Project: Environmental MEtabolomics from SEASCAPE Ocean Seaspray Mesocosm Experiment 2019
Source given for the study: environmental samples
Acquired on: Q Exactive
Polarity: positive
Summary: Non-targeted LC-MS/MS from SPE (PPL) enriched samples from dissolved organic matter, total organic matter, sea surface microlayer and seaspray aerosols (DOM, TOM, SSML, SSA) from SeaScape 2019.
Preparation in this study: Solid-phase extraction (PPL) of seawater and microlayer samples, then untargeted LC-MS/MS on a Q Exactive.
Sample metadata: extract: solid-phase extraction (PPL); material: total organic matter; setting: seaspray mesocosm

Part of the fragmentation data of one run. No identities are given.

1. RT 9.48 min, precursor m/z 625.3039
peak_list = {625.1765: 40, 625.2287: 182, 625.3310: 1000, 625.4322: 48}

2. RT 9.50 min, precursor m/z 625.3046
peak_list = {625.1774: 51, 625.2288: 166, 625.3312: 1000}

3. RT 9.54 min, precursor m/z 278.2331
peak_list = {71.9812: 319, 89.0312: 298, 117.0699: 656, 135.0813: 276, 149.1842: 272, 153.1849: 314, 186.8555: 457, 204.1012: 423, 218.0820: 982, 218.1184: 1000, 220.9883: 310, 233.1322: 861, 240.0962: 281, 246.0771: 302, 246.1129: 804, 250.0894: 330, 260.1301: 923, 263.1073: 342}

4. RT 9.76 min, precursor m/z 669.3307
peak_list = {669.1882: 54, 669.2444: 141, 669.3564: 1000}

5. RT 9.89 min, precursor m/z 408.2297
peak_list = {95.0863: 124, 119.0864: 153, 133.1024: 137, 137.0970: 140, 143.0854: 128, 149.0246: 168, 151.0762: 137, 154.0874: 182, 159.0813: 135, 171.1181: 158, 173.0966: 167, 189.0925: 149, 193.0503: 226, 201.0922: 157, 213.0927: 139, 213.1296: 149, 215.1077: 228, 227.1081: 125, 239.1098: 145, 241.1245: 140, 247.0967: 130, 253.1254: 141, 257.1183: 144, 261.1130: 130, 267.1400: 154, 269.1200: 130, 377.1274: 188, 408.2308: 1000}

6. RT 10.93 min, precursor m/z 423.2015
peak_list = {86.0969: 837, 118.0330: 786, 125.0610: 615, 129.0711: 711, 137.0972: 709, 149.0978: 706, 159.0813: 736, 173.0973: 678, 183.1178: 684, 185.0980: 787, 193.0505: 813, 199.0761: 657, 215.1080: 936, 227.1089: 779, 229.1239: 720, 243.1406: 675, 253.1254: 886, 257.1184: 905, 267.1400: 697, 271.1356: 981, 285.1159: 734, 285.1523: 963, 299.0962: 642, 299.1317: 768, 303.1268: 634, 345.1391: 908, 379.1787: 1000, 391.1453: 625}

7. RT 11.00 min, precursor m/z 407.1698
peak_list = {95.0499: 78, 109.0652: 83, 123.0809: 82, 135.0807: 86, 145.1011: 94, 149.0236: 124, 153.0550: 79, 157.1018: 90, 187.0757: 82, 193.0496: 112, 213.1277: 80, 215.1052: 82, 227.1078: 133, 239.1070: 90, 241.1234: 157, 269.1178: 137, 273.1138: 142, 283.1332: 83, 287.1297: 139, 301.1468: 120, 315.1273: 93, 315.1631: 85, 329.1418: 110, 333.1365: 97, 345.1724: 79, 347.1540: 79, 389.1654: 101, 407.1674: 1000}

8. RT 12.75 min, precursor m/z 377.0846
peak_list = {97.0656: 504, 149.0240: 593, 149.0968: 608, 160.0401: 802, 163.1123: 518, 173.0959: 519, 211.1127: 631, 213.1286: 483, 215.1076: 753, 229.1231: 543, 239.1074: 520, 239.1425: 484, 243.1028: 582, 243.1378: 934, 257.1190: 963, 257.1553: 604, 267.1395: 850, 271.1348: 556, 271.1720: 586, 285.1180: 524, 285.1518: 869, 299.1313: 509, 299.1670: 1000, 303.1582: 928, 313.1838: 504, 317.1448: 587, 331.1575: 524, 359.1889: 504}

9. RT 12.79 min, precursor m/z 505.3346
peak_list = {505.2035: 25, 505.2422: 66, 505.2768: 105, 505.3503: 1000}

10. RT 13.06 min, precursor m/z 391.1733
peak_list = {69.0694: 52, 149.0234: 1000, 149.0951: 45, 159.1164: 48, 167.0330: 70, 173.0950: 65, 187.1102: 46, 189.0546: 107, 211.1105: 53, 213.1257: 44, 227.1059: 44, 229.1211: 49, 239.1059: 52, 243.0998: 58, 243.1375: 52, 253.1217: 46, 257.1167: 54, 257.1539: 43, 271.1321: 65, 281.1547: 42, 285.1479: 74, 299.1276: 52, 299.1643: 58, 313.1431: 61, 317.1772: 43, 327.1619: 47, 331.1564: 53, 391.1758: 803}

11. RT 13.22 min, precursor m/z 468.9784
peak_list = {169.0132: 237, 174.0676: 482, 175.0754: 159, 186.0159: 86, 300.9716: 41, 324.0622: 29, 326.9509: 51, 327.0491: 22, 342.0736: 22, 468.9781: 1000}

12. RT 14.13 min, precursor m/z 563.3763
peak_list = {184.0735: 1000}

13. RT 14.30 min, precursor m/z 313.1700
peak_list = {312.1611: 104, 313.1042: 30, 313.1702: 1000}

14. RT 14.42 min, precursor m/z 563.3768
peak_list = {104.1069: 470, 184.0735: 1000, 227.0528: 666, 403.1813: 292}

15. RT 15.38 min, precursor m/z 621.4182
peak_list = {149.0236: 1000}

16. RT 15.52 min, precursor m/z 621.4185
peak_list = {621.2910: 60, 621.3409: 135, 621.4413: 1000, 621.5453: 35}

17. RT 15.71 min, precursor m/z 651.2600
peak_list = {336.1208: 623, 337.1241: 1000, 338.1265: 689}

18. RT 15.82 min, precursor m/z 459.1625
peak_list = {107.0860: 500, 109.1012: 521, 121.0647: 430, 131.0857: 500, 133.1016: 467, 135.0805: 547, 135.1168: 490, 137.0962: 1000, 147.0800: 718, 149.0230: 833, 159.1162: 460, 161.0961: 480, 166.9924: 436, 171.1167: 862, 189.0905: 682, 199.1484: 465, 200.8028: 442, 201.1272: 487, 227.1437: 520, 231.1022: 435, 234.1581: 443, 239.1423: 428, 253.1612: 443, 291.9425: 442, 307.1696: 509, 345.7152: 426, 365.1723: 496, 381.2071: 520}

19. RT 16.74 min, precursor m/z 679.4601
peak_list = {152.1843: 1000}

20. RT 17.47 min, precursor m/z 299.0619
peak_list = {159.1180: 356, 169.1026: 394, 171.1176: 487, 197.0972: 411, 199.1490: 250, 211.1135: 626, 211.1492: 374, 221.1332: 345, 225.0736: 356, 225.0918: 333, 225.1283: 737, 229.1228: 289, 239.0648: 452, 239.1086: 663, 239.1430: 1000, 239.1811: 406, 252.0972: 318, 253.1594: 522, 253.1964: 384, 257.1173: 255, 257.1553: 337, 267.1402: 316, 271.1129: 327, 281.1559: 631, 281.1926: 362, 282.1461: 357, 284.1201: 387, 285.0717: 460}

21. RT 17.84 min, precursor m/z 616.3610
peak_list = {124.1122: 48, 156.1019: 355, 189.1638: 45, 192.1747: 97, 196.1324: 42, 198.1488: 80, 207.1743: 44, 220.1698: 147, 235.1692: 50, 266.2114: 175, 294.2063: 323, 318.1466: 118, 408.3257: 124, 426.3365: 110, 444.3466: 43, 482.3632: 297, 500.3144: 69, 500.3886: 680, 518.2867: 51, 518.3237: 112, 518.4000: 1000}

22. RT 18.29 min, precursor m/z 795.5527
peak_list = {104.1069: 1000, 230.8426: 271, 467.5304: 285, 760.1985: 264}

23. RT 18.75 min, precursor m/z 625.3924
peak_list = {149.0222: 885, 184.0733: 1000, 271.1503: 503}

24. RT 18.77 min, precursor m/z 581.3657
peak_list = {86.0963: 112, 125.0005: 46, 184.0735: 1000, 185.0774: 192}

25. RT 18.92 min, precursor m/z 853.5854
peak_list = {84.0481: 630, 86.0463: 628, 184.0740: 1000, 202.0063: 623, 297.3049: 575, 382.7009: 599, 635.0090: 589, 694.5674: 578}

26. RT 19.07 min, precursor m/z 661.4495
peak_list = {184.0741: 357, 619.4265: 1000, 620.4302: 320, 655.8912: 129}

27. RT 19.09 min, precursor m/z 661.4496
peak_list = {184.0737: 316, 619.4297: 1000, 620.4342: 246}

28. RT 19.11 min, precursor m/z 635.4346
peak_list = {124.9996: 596, 184.0728: 1000, 469.3239: 551}

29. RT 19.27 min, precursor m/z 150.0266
peak_list = {66.0417: 11, 94.0369: 10, 112.0478: 7, 121.0283: 16, 122.0317: 128, 150.0269: 1000}

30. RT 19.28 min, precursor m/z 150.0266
peak_list = {66.0420: 7, 94.0374: 9, 99.0401: 6, 112.0480: 10, 121.0285: 17, 122.0316: 122, 150.0269: 1000}

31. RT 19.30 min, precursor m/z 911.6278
peak_list = {206.4672: 1000}

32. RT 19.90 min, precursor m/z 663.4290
peak_list = {184.0732: 1000, 363.1482: 226}

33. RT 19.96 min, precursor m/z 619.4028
peak_list = {619.2780: 60, 619.3280: 160, 619.4295: 1000, 619.5278: 50}

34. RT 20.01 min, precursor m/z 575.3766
peak_list = {575.2642: 56, 575.3065: 118, 575.3973: 1000}

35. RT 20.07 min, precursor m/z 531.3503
peak_list = {531.2502: 54, 531.2884: 117, 531.3677: 1000}

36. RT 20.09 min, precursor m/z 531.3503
peak_list = {62.8874: 557, 81.0848: 546, 236.1508: 1000, 271.1100: 545, 350.8459: 715, 402.7343: 653, 457.2664: 839}

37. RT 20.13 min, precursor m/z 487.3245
peak_list = {487.2365: 56, 487.2686: 102, 487.3242: 1000, 487.4108: 28}

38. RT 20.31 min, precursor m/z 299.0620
peak_list = {145.1019: 885, 225.1287: 624, 284.1209: 849, 285.0312: 1000}

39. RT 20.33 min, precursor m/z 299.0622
peak_list = {109.1005: 693, 121.0652: 433, 123.1463: 447, 145.1011: 727, 169.1005: 481, 219.2710: 418, 225.1271: 698, 239.1422: 695, 243.0995: 456, 253.1963: 614, 267.1740: 469, 281.1904: 1000, 282.9371: 439, 283.0512: 439, 284.1193: 984}

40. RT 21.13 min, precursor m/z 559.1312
peak_list = {80.8963: 548, 83.0069: 482, 92.0467: 486, 105.8694: 515, 106.1409: 532, 149.0689: 525, 153.1790: 682, 174.0112: 569, 179.2088: 563, 205.1117: 540, 207.8990: 622, 219.0572: 583, 275.0561: 564, 289.2350: 599, 306.0095: 561, 406.8274: 563, 452.8536: 976, 457.3961: 575, 500.2313: 1000, 527.2211: 845}

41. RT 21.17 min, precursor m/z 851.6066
peak_list = {86.0365: 887, 98.0368: 1000, 99.9425: 909, 217.8946: 799, 221.1117: 842, 452.3070: 872, 463.4125: 854, 770.2097: 853, 844.1074: 968}

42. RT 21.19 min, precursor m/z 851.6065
peak_list = {92.9613: 1000, 123.1450: 544, 160.9305: 542, 184.0732: 926, 226.0990: 654, 370.1122: 625, 428.7192: 563, 447.2349: 682, 581.4566: 777, 584.4936: 565, 654.4626: 690, 701.6115: 959}

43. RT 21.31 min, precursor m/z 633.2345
peak_list = {442.2254: 46, 443.2239: 100, 469.2144: 42, 470.2109: 87, 474.2037: 89, 483.1936: 48, 486.2039: 129, 487.2142: 225, 496.2009: 49, 497.1386: 42, 497.1977: 624, 498.1117: 44, 498.1470: 40, 498.2053: 665, 500.2257: 64, 501.2289: 366, 502.1745: 42, 502.2362: 436, 514.1993: 87, 529.2210: 61, 546.1213: 53, 546.1589: 86, 546.2265: 1000}

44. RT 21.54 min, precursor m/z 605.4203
peak_list = {81.0697: 134, 91.0542: 108, 93.0697: 142, 95.0853: 151, 105.0699: 129, 107.0857: 104, 117.0702: 110, 119.0857: 134, 121.1016: 129, 129.0549: 109, 131.0856: 184, 133.1014: 191, 143.0863: 101, 145.1015: 168, 147.1169: 133, 155.0702: 104, 159.1169: 162, 161.1326: 138, 171.1169: 135, 173.1323: 156, 185.1324: 110, 197.1326: 121, 213.1641: 196, 215.1793: 196, 229.1964: 101, 239.1804: 162, 257.1903: 135, 605.4257: 1000}

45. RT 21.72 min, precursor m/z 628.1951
peak_list = {144.1020: 155, 236.1496: 1000, 301.1450: 43, 349.2341: 109, 350.2440: 43, 400.3070: 171, 418.3168: 358, 428.3370: 247, 446.3480: 687}

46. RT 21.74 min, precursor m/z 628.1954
peak_list = {50.9222: 57, 70.0909: 59, 84.8800: 57, 85.0497: 71, 94.1090: 60, 121.1183: 72, 131.0618: 60, 144.1018: 154, 146.1480: 60, 162.7939: 92, 176.0587: 60, 206.8609: 61, 236.1495: 1000, 301.1410: 167, 349.2360: 476, 350.2425: 134, 360.9461: 61, 400.3118: 152, 401.0795: 69, 418.3167: 434, 428.3365: 259, 446.3483: 733, 474.3325: 67, 583.7726: 60}

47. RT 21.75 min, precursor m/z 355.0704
peak_list = {73.0478: 65, 91.0586: 1000, 114.0733: 99, 268.9787: 295, 285.0100: 567, 286.9892: 233, 303.0205: 376, 304.9994: 43, 355.0674: 89}

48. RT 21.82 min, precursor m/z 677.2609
peak_list = {123.1166: 64, 127.1182: 64, 184.0737: 151, 399.0835: 62, 499.2274: 115, 518.2130: 85, 525.2083: 139, 526.2036: 352, 529.2045: 209, 544.2293: 336, 545.2371: 410, 553.2035: 109, 557.2289: 262, 558.2302: 291, 559.2535: 543, 571.2181: 208, 572.2239: 304, 585.2366: 506, 586.2408: 78, 590.2382: 97, 602.2401: 71, 603.2446: 319, 613.2305: 118, 617.2646: 1000, 618.2701: 130, 620.0259: 67, 645.2632: 558, 671.9848: 66}

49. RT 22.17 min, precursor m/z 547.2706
peak_list = {452.2212: 81, 460.2684: 137, 461.2097: 170, 462.2157: 155, 473.2104: 267, 474.2122: 79, 475.2262: 363, 476.2314: 539, 476.2836: 304, 477.2357: 122, 477.2837: 106, 487.2556: 627, 488.2646: 527, 489.2442: 106, 489.2847: 129, 491.2585: 281, 492.2615: 96, 504.2679: 864, 505.2566: 289, 515.2610: 442, 516.1907: 99, 516.2672: 1000, 517.2595: 584, 518.2657: 115, 519.2916: 730, 520.2795: 276, 532.2654: 527, 533.2679: 176}

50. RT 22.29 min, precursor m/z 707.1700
peak_list = {144.1022: 167, 236.1495: 1000, 237.1524: 56, 328.0818: 45, 395.9473: 42, 428.3430: 99, 446.3481: 321, 447.3538: 59, 468.3439: 62, 470.3540: 64, 474.3860: 43, 478.3607: 57, 496.3654: 135}

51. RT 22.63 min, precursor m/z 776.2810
peak_list = {91.0572: 302, 114.0735: 45, 149.0449: 70, 167.0558: 253, 169.0684: 98, 184.0719: 44, 225.0434: 95, 225.0769: 99, 229.0693: 58, 243.0867: 671, 245.0663: 244, 247.0797: 90, 268.9784: 42, 281.0539: 56, 285.0106: 49, 299.0624: 1000, 299.0966: 147, 301.0762: 51, 325.1154: 45, 326.9672: 64, 344.9766: 832, 347.2793: 50, 359.0306: 134, 359.0659: 190, 362.9902: 74, 367.9960: 46, 415.0365: 122}
